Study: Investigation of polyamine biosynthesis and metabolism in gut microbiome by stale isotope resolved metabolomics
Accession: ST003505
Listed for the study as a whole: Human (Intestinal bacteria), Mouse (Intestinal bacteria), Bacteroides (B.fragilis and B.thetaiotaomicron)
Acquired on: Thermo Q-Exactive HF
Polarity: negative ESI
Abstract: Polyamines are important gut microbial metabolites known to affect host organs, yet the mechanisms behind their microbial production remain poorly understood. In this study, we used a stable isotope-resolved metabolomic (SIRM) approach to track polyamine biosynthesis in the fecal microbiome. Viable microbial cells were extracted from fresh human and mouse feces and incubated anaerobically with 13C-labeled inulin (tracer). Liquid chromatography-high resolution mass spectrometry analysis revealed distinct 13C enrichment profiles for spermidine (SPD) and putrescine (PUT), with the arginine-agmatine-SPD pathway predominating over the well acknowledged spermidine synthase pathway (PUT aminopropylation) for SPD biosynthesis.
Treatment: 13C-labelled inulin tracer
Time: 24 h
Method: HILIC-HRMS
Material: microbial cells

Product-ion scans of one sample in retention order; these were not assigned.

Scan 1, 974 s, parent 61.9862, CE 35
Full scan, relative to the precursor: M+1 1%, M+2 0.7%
# STRONG (> 10 %)
60.9911	61.9863

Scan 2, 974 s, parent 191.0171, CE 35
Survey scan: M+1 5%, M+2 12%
# STRONG (> 10 %)
73.0273	85.0273	87.0065	111.0064	191.0171
# WEAK (≤ 10 %)
57.0325	75.0430	112.0097	120.0431	121.0274	129.0169	147.0058	163.1108	164.0327	164.9374	165.0167	173.0069	180.0411

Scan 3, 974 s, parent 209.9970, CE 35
# STRONG (> 10 %)
68.9935	104.9934	121.0273	123.8311	138.9856	142.9901	166.0521	166.9918	170.9850	175.9837

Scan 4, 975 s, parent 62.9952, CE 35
# STRONG (> 10 %)
61.9863	62.9953

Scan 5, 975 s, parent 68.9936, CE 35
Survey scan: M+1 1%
# STRONG (> 10 %)
68.9936

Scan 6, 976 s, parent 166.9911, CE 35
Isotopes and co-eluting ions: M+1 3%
# STRONG (> 10 %)
68.9936
# WEAK (≤ 10 %)
69.9969	166.9913

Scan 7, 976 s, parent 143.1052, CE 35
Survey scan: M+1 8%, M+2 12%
# STRONG (> 10 %)
143.1053
# WEAK (≤ 10 %)
53.9442	78.9977	79.0088	79.9546	83.0113	99.0428	99.9233	141.1259

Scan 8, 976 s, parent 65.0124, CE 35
# STRONG (> 10 %)
65.0124
# WEAK (≤ 10 %)
63.9905	64.0046

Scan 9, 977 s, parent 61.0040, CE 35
# STRONG (> 10 %)
60.9911

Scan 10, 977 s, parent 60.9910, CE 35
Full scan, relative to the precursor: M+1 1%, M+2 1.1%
# STRONG (> 10 %)
60.9911

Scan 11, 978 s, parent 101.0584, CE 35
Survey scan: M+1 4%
# STRONG (> 10 %)
101.0585
# WEAK (≤ 10 %)
56.9937	60.9910	61.9863

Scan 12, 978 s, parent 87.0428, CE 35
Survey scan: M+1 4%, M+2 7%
# STRONG (> 10 %)
87.0429
# WEAK (≤ 10 %)
57.0326	60.9449	73.0233	77.0804

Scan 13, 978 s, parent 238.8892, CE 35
# STRONG (> 10 %)
158.9229	223.0259	238.8892
# WEAK (≤ 10 %)
74.9885	78.9565	91.0198	92.9988	120.0100	126.0899	220.8785	224.0264

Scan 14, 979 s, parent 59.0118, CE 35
# STRONG (> 10 %)
59.0118
# WEAK (≤ 10 %)
57.9737

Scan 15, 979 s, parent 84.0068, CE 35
# STRONG (> 10 %)
52.8121	60.6576	68.4079

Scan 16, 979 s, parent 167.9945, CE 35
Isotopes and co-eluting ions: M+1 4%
# STRONG (> 10 %)
68.9936
# WEAK (≤ 10 %)
69.9969

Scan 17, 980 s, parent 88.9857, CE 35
# STRONG (> 10 %)
60.9911	88.9857
# WEAK (≤ 10 %)
50.9409	59.0117	73.0094

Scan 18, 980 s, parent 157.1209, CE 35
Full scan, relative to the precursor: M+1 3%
# STRONG (> 10 %)
157.1209
# WEAK (≤ 10 %)
78.9568	90.9690	97.0633	113.0583

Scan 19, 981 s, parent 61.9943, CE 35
# STRONG (> 10 %)
60.9911	61.9863

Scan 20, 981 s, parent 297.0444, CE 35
# STRONG (> 10 %)
149.0071	264.9823	265.9833	281.0134	282.9922	297.0446
# WEAK (≤ 10 %)
73.0166	74.9883	79.8752	89.0404	92.9989	150.0069	223.0266	264.9549	282.0133	283.9915

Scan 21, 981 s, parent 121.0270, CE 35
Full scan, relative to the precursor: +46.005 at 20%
# STRONG (> 10 %)
93.0323	121.0271
# WEAK (≤ 10 %)
94.0356

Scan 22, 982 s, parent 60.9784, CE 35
# STRONG (> 10 %)
60.9911

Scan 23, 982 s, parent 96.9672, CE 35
# STRONG (> 10 %)
78.9568	96.9673

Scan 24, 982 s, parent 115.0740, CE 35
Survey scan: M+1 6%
# STRONG (> 10 %)
71.0117	83.0116	115.0741
# WEAK (≤ 10 %)
59.0118	71.0481	84.0148	103.8792

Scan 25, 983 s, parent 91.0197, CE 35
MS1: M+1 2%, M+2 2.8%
# STRONG (> 10 %)
74.9886	91.0198
# WEAK (≤ 10 %)
59.9652	75.9600	75.9881

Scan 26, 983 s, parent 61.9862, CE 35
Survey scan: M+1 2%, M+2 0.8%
# STRONG (> 10 %)
60.9911	61.9863

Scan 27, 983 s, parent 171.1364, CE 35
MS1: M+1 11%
# STRONG (> 10 %)
171.1366
# WEAK (≤ 10 %)
96.9577	99.9234	127.0741	128.0777

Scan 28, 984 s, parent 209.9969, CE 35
# STRONG (> 10 %)
68.9937	98.9302	104.9936	121.0271	136.9595	138.9845	142.9901	166.0517	166.9914	170.9846
# WEAK (≤ 10 %)
64.9891

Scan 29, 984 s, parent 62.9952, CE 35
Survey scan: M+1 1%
# STRONG (> 10 %)
61.9863	62.9953

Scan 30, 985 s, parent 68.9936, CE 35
# STRONG (> 10 %)
68.9936
# WEAK (≤ 10 %)
68.0120

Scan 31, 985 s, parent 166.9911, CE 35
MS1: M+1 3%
# STRONG (> 10 %)
68.9936
# WEAK (≤ 10 %)
166.9911

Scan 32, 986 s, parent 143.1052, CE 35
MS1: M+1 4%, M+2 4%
# STRONG (> 10 %)
143.1053
# WEAK (≤ 10 %)
78.9977	79.9552	80.9146	80.9933	83.9255	99.0426	99.9237

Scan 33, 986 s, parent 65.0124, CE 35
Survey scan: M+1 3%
# STRONG (> 10 %)
65.0124
# WEAK (≤ 10 %)
63.9905	64.0046

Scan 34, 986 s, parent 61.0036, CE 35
# STRONG (> 10 %)
60.9911

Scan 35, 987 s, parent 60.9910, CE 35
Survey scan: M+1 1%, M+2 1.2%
# STRONG (> 10 %)
60.9911

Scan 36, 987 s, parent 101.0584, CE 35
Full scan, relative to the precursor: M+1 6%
# STRONG (> 10 %)
101.0585
# WEAK (≤ 10 %)
56.9938	57.0325	60.9910	61.9862

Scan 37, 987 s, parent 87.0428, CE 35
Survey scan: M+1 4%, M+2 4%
# STRONG (> 10 %)
87.0429
# WEAK (≤ 10 %)
85.9969	87.0064

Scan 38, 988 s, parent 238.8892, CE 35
# STRONG (> 10 %)
158.9229	223.0259	238.8892
# WEAK (≤ 10 %)
74.9883	78.9565	91.0197	92.9990	120.0100	126.0896	149.0068	220.8789	224.0265

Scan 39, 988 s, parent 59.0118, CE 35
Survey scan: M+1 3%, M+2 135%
# STRONG (> 10 %)
59.0118
# WEAK (≤ 10 %)
57.9737

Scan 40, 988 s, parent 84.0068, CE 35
# STRONG (> 10 %)
56.0474	62.9262

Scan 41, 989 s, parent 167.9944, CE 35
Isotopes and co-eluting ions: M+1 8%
# STRONG (> 10 %)
68.9936
# WEAK (≤ 10 %)
69.9969

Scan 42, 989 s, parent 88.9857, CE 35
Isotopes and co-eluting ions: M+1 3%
# STRONG (> 10 %)
60.9911	88.9858
# WEAK (≤ 10 %)
59.0118	63.9327	71.0119	72.9910	73.0092	86.0457

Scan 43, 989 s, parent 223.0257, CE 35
# STRONG (> 10 %)
223.0258
# WEAK (≤ 10 %)
74.9884	92.9990	149.0070	206.9943

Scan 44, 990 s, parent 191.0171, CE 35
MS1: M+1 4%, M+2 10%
# STRONG (> 10 %)
73.0273	85.0272	87.0065	111.0064	191.0170
# WEAK (≤ 10 %)
57.0324	75.0430	112.0098	120.0433	121.0271	129.0172	146.0229	147.0064	148.0505	163.1108	164.0330	164.9375	165.0167	173.0068	180.0406

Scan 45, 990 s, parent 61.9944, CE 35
# STRONG (> 10 %)
60.9911	61.9863

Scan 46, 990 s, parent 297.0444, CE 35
# STRONG (> 10 %)
149.0071	264.9821	265.9825	281.0133	297.0445
# WEAK (≤ 10 %)
74.9885	92.9989	150.0064	223.0254	282.0136	282.9930	283.9926

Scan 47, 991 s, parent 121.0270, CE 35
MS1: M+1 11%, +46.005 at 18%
# STRONG (> 10 %)
93.0322	121.0270
# WEAK (≤ 10 %)
94.0355

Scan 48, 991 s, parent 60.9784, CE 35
# STRONG (> 10 %)
60.9911

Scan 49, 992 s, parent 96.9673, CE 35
# STRONG (> 10 %)
78.9568	96.9674
# WEAK (≤ 10 %)
79.9550

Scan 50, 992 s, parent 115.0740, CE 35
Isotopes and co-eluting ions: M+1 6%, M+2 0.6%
# STRONG (> 10 %)
71.0117	83.0116	115.0741
# WEAK (≤ 10 %)
59.0117	67.0759	71.0480	86.9480

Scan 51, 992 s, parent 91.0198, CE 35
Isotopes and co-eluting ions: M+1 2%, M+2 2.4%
# STRONG (> 10 %)
74.9886	91.0198
# WEAK (≤ 10 %)
59.0118	59.9652	75.9600	75.9881
